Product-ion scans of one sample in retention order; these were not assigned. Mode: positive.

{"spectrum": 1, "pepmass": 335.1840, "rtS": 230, "masses": [131.0832, 135.0802, 243.0578, 244.0952, 248.0977, 257.1887, 265.0741, 304.1144, 315.7990, 335.1870], "heights": [16, 18, 20, 20, 14, 15, 20, 20, 24, 100]}

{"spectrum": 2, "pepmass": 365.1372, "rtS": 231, "masses": [135.0964, 173.0917, 183.0659, 206.1121, 213.1252, 230.1376, 267.1096, 280.1586, 318.1766, 365.1331], "heights": [67, 70, 64, 68, 81, 64, 73, 71, 74, 100]}

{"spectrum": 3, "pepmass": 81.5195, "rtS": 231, "masses": [79.0167], "heights": [100]}

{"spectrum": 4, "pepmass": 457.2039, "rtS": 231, "masses": [87.0434, 143.0997, 185.1020, 254.1498, 309.1853, 316.1565, 371.1461, 447.1767, 455.2808, 457.2079], "heights": [18, 16, 17, 23, 15, 15, 17, 17, 17, 100]}

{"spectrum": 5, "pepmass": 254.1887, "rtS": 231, "masses": [115.9674, 137.0582, 145.0969, 165.0956, 222.0701, 224.1454, 229.9958, 237.2138, 239.1550, 254.1894], "heights": [15, 17, 16, 15, 22, 31, 26, 16, 18, 100]}

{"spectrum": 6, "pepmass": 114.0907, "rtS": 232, "masses": [86.0623, 93.9989, 104.0140, 111.0149, 114.0900], "heights": [21, 18, 23, 25, 100]}

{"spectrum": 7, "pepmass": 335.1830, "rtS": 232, "masses": [81.0667, 146.0959, 167.0716, 176.1477, 243.0579, 255.0930, 296.1537, 301.1509, 315.1912, 335.1830], "heights": [35, 41, 37, 37, 39, 34, 55, 37, 34, 100]}

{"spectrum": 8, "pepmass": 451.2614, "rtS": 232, "masses": [185.1372, 223.1479, 293.1372, 311.1761, 336.0792, 349.9970, 414.1343, 432.2330, 449.2516, 451.2657], "heights": [42, 39, 41, 38, 43, 43, 49, 42, 100, 87]}

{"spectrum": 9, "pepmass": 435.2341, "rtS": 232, "masses": [177.0919, 209.0656, 225.1681, 235.0791, 242.1651, 281.1290, 333.1159, 373.1079, 399.2131, 435.2356], "heights": [31, 43, 36, 34, 34, 35, 32, 31, 34, 100]}

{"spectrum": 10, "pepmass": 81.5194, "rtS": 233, "masses": [79.0160, 79.8777], "heights": [100, 42]}

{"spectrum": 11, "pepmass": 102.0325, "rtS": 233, "masses": [78.9855, 79.0165, 82.0228, 84.0795, 84.9541, 88.0217, 91.0241, 91.9074, 97.0281, 100.0339], "heights": [13, 99, 13, 14, 5, 100, 14, 6, 27, 27]}

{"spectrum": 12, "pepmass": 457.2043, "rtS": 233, "masses": [154.1246, 181.1056, 252.1327, 275.1711, 276.1822, 335.0984, 378.9739, 447.6607, 449.7390, 457.2012], "heights": [44, 45, 47, 44, 46, 52, 48, 48, 47, 100]}

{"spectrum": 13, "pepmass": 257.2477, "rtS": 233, "masses": [153.0714, 154.0975, 175.1453, 185.0857, 198.1840, 215.1084, 223.1003, 238.7611, 239.0595, 239.1057], "heights": [31, 19, 37, 36, 100, 24, 27, 13, 25, 32]}

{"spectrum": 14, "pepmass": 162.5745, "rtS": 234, "masses": [101.0356, 110.0440, 119.0393, 135.1150, 137.0582, 140.0598, 142.0350, 142.0564, 145.1136, 151.0663], "heights": [98, 53, 54, 47, 47, 100, 47, 49, 43, 44]}

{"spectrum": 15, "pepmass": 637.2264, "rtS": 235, "masses": [140.0519, 201.0547, 214.0791, 235.0636, 283.0506, 327.1708, 401.7337, 476.1259, 635.6870, 637.2345], "heights": [38, 40, 37, 38, 36, 45, 37, 38, 46, 100]}

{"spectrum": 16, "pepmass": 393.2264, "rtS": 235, "masses": [107.0890, 135.0824, 149.0234, 189.0186, 225.0335, 241.1996, 299.1611, 333.1265, 347.0169, 391.2034], "heights": [43, 32, 67, 36, 31, 36, 32, 31, 32, 100]}

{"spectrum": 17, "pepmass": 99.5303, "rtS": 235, "masses": [79.0180, 82.0083, 83.9354, 88.0246, 96.0104, 97.0075], "heights": [100, 72, 56, 86, 92, 72]}

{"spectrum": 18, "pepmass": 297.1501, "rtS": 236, "masses": [114.9323, 136.0116, 171.1048, 181.0679, 252.1452, 265.1032, 267.1193, 275.0851, 279.1359, 297.1484], "heights": [32, 33, 33, 36, 49, 35, 54, 32, 75, 100]}

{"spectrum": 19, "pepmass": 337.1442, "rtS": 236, "masses": [84.0594, 131.0900, 135.0524, 151.0589, 210.0940, 219.2024, 220.1079, 251.1160, 318.1126, 335.1853], "heights": [70, 85, 70, 65, 67, 71, 70, 66, 92, 100]}

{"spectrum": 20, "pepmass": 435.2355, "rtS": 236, "masses": [197.0452, 221.0804, 263.0528, 279.1588, 279.2000, 352.9966, 402.1128, 427.1995, 433.2252, 435.2364], "heights": [36, 33, 34, 35, 40, 38, 37, 37, 84, 100]}

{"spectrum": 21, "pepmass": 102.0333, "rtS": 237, "masses": [78.9431, 79.0175, 88.0041, 88.0236, 88.0956, 89.0246, 97.0370], "heights": [37, 100, 35, 96, 9, 43, 52]}

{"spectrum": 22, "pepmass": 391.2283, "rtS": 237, "masses": [118.0880, 125.0255, 149.0224, 157.0890, 175.0769, 181.0547, 263.1369, 283.1045, 373.2068, 373.2287], "heights": [44, 37, 100, 41, 36, 64, 35, 35, 68, 83]}

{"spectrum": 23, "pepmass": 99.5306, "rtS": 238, "masses": [79.0163, 82.0101, 88.0003, 88.0239, 91.0223, 97.0271], "heights": [68, 44, 50, 100, 46, 64]}

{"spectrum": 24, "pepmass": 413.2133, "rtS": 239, "masses": [106.0719, 147.0788, 165.0954, 181.1376, 211.1569, 214.1461, 395.2091, 395.2739, 401.1555, 413.2148], "heights": [14, 13, 13, 16, 14, 13, 15, 14, 17, 100]}

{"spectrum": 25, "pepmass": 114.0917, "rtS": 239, "masses": [86.0546, 97.0467, 102.0111, 114.0927], "heights": [26, 17, 28, 100]}

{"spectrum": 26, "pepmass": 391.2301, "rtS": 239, "masses": [129.0901, 157.0892, 171.1026, 222.1618, 231.1255, 245.1370, 262.1275, 373.2264, 374.2193, 375.2249], "heights": [43, 37, 46, 37, 53, 59, 57, 48, 100, 39]}

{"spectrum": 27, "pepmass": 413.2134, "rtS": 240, "masses": [83.0516, 109.1023, 188.1059, 275.1168, 304.1038, 339.2202, 377.2645, 384.1946, 395.2700, 413.2129], "heights": [17, 15, 16, 15, 15, 17, 15, 15, 15, 100]}

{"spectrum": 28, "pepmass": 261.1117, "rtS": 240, "masses": [130.9965, 147.0499, 179.0037, 189.0870, 200.0823, 208.1370, 228.1341, 240.0943, 259.1359, 261.1147], "heights": [32, 35, 53, 36, 48, 39, 35, 28, 36, 100]}

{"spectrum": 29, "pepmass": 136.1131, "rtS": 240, "masses": [121.0869, 136.1121], "heights": [17, 100]}

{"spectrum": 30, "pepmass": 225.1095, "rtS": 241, "masses": [99.0449, 142.9805, 143.9627, 159.9703, 183.0954, 184.9908, 185.1002, 191.0928, 202.1030, 206.1120], "heights": [45, 45, 47, 42, 49, 51, 100, 45, 51, 48]}

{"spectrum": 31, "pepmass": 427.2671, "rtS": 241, "masses": [173.0419, 177.0467, 202.1068, 259.1680, 318.1339, 337.0976, 392.6865, 412.2344, 415.1348, 427.2639], "heights": [23, 22, 23, 21, 25, 21, 22, 22, 22, 100]}

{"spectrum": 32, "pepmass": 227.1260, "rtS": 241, "masses": [96.0806, 97.0958, 137.0301, 150.0260, 162.0056, 185.0981, 185.9883, 191.0378, 225.0485, 227.1239], "heights": [28, 28, 27, 25, 24, 38, 24, 28, 30, 100]}

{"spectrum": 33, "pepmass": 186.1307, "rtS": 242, "masses": [116.9488, 127.0950, 143.9594, 145.1036, 146.1110, 163.1142, 181.1241, 182.1300, 183.0733, 186.1293], "heights": [16, 31, 18, 71, 22, 88, 15, 19, 14, 100]}

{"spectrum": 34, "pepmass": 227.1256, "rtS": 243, "masses": [130.0689, 149.0590, 161.9677, 187.9749, 189.0981, 198.9355, 206.1064, 208.0969, 219.1170, 227.1223], "heights": [46, 41, 38, 37, 42, 43, 40, 44, 40, 100]}

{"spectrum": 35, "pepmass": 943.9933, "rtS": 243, "masses": [187.0293, 325.1043, 417.1446, 483.1652, 757.2371, 802.3141, 853.0541, 939.8834, 941.9041, 944.0004], "heights": [27, 49, 33, 27, 28, 27, 29, 31, 29, 100]}

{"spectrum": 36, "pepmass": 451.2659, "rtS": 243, "masses": [99.0424, 138.0805, 150.9929, 217.1828, 218.1312, 335.1839, 413.2704, 449.2474, 449.7641, 451.2672], "heights": [22, 27, 25, 25, 24, 100, 23, 44, 25, 80]}

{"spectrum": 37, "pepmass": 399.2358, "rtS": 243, "masses": [139.0410, 147.1247, 216.1019, 233.0595, 269.1496, 298.1432, 338.1582, 360.0952, 363.9804, 397.2180], "heights": [75, 79, 91, 88, 81, 100, 80, 77, 77, 79]}

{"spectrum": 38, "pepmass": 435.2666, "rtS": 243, "masses": [133.0684, 133.0868, 151.0345, 165.1031, 166.0891, 228.1342, 338.1911, 378.2031, 433.2542, 435.2727], "heights": [24, 25, 24, 28, 25, 24, 23, 25, 26, 100]}

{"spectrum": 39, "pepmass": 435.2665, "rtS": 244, "masses": [137.1164, 147.1175, 208.0710, 209.0741, 252.1294, 271.0565, 341.2025, 343.0615, 415.0700, 429.2422], "heights": [87, 73, 100, 72, 76, 83, 71, 80, 75, 99]}

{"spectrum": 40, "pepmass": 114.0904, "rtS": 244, "masses": [94.0413, 96.0787, 111.5144, 114.0898], "heights": [10, 11, 13, 100]}

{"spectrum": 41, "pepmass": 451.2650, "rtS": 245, "masses": [124.0481, 147.1246, 156.0726, 188.0976, 305.0832, 308.2092, 324.0714, 339.2164, 377.1934, 451.2651], "heights": [20, 19, 20, 19, 20, 18, 21, 20, 24, 100]}

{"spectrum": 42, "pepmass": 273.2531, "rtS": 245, "masses": [97.9901, 187.0183, 199.0560, 208.0702, 212.2012, 213.2020, 237.1307, 255.0863, 263.1140, 273.2509], "heights": [20, 22, 22, 24, 100, 20, 22, 20, 20, 43]}

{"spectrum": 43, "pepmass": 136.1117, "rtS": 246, "masses": [117.0757, 117.9614, 122.0480, 136.1112], "heights": [19, 13, 13, 100]}

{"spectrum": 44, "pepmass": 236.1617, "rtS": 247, "masses": [107.0911, 111.0673, 151.0076, 170.9696, 184.0016, 188.0350, 192.1399, 199.1096, 207.0876, 229.0159], "heights": [100, 76, 76, 63, 80, 84, 74, 81, 80, 67]}

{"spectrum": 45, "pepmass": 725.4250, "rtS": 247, "masses": [223.1152, 232.1315, 269.7966, 353.2287, 425.1743, 449.2327, 497.9447, 606.1600, 723.1231, 725.4269], "heights": [17, 17, 23, 18, 18, 17, 17, 18, 19, 100]}

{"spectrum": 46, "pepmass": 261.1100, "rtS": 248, "masses": [107.0829, 109.0983, 151.0750, 161.0952, 180.0680, 200.0629, 218.1255, 241.1288, 251.0722, 261.1131], "heights": [16, 16, 17, 16, 16, 21, 18, 17, 19, 100]}

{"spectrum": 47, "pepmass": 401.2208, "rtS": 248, "masses": [135.1197, 139.0764, 213.1544, 227.1308, 228.1224, 249.1240, 327.2144, 359.1747, 370.1348, 401.2250], "heights": [42, 41, 42, 58, 41, 47, 43, 44, 50, 100]}

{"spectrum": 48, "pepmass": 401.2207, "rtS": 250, "masses": [125.0997, 238.1003, 239.0994, 267.1096, 271.1154, 283.2617, 300.1396, 357.1969, 373.2884, 401.2197], "heights": [65, 59, 53, 59, 53, 59, 59, 64, 53, 100]}

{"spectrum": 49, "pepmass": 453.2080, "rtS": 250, "masses": [104.1073, 181.0305, 182.0548, 224.1001, 234.0152, 245.1005, 309.1885, 314.0825, 451.2614, 453.2127], "heights": [30, 34, 30, 35, 32, 33, 39, 38, 58, 100]}

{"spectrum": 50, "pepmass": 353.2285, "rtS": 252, "masses": [128.0590, 163.0385, 188.0687, 195.0725, 265.1878, 296.9969, 314.1499, 329.1795, 351.2158, 353.2302], "heights": [9, 10, 9, 11, 9, 10, 10, 10, 14, 100]}

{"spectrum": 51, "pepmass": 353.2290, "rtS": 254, "masses": [149.0721, 158.0506, 230.1588, 239.1087, 283.7511, 289.1911, 320.8804, 351.1765, 351.2187, 353.2295], "heights": [31, 25, 26, 25, 28, 26, 32, 39, 33, 100]}

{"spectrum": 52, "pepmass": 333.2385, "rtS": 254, "masses": [117.0802, 144.8692, 167.0447, 167.0719, 198.1851, 199.1886, 212.2035, 259.0881, 323.0838, 333.2369], "heights": [5, 4, 5, 12, 100, 17, 4, 5, 5, 7]}

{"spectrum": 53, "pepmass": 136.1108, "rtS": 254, "masses": [107.0088, 117.9367, 136.1104], "heights": [18, 16, 100]}

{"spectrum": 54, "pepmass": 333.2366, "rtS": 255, "masses": [125.0944, 137.0564, 138.0688, 149.0671, 194.0535, 198.1859, 199.1880, 212.0805, 269.1790, 331.2079], "heights": [10, 17, 11, 10, 13, 100, 26, 12, 11, 10]}

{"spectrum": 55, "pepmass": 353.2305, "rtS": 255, "masses": [83.0480, 155.0847, 273.0721, 288.1292, 293.1132, 306.1550, 326.9118, 350.8723, 351.2116, 353.2300], "heights": [34, 25, 25, 29, 29, 36, 32, 27, 40, 100]}

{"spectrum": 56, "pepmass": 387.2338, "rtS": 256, "masses": [99.0787, 104.1093, 135.0802, 151.0736, 191.0627, 203.0832, 291.1641, 307.0959, 385.2154, 385.3816], "heights": [66, 81, 67, 74, 72, 68, 74, 77, 99, 100]}

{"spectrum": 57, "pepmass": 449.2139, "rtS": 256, "masses": [97.0644, 121.1001, 168.1035, 181.0439, 215.0587, 322.2078, 332.1285, 334.1772, 447.2791, 449.2119], "heights": [79, 76, 79, 88, 79, 70, 75, 74, 80, 100]}

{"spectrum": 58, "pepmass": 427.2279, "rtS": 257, "masses": [123.1219, 147.1056, 250.0735, 260.0437, 277.1721, 322.1081, 333.3449, 352.6867, 411.2437, 425.2356], "heights": [46, 41, 44, 42, 50, 40, 42, 52, 41, 100]}

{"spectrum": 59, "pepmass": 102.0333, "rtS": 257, "masses": [75.0111, 79.0188, 79.0864, 88.0232, 89.0377, 95.9364, 100.0339], "heights": [36, 100, 10, 90, 14, 7, 44]}

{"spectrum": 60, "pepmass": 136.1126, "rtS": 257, "masses": [97.0312, 97.0449, 101.9479, 116.9489, 125.0077, 136.1127], "heights": [24, 12, 13, 13, 10, 100]}

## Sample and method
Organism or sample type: Homo sapiens
Mass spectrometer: maXis
Extract: ethanol-water (1:1)
Time: 4 months after first collection (Time2)
Material: phone surface swab
Method: maXis Impact, ESI positive
Project: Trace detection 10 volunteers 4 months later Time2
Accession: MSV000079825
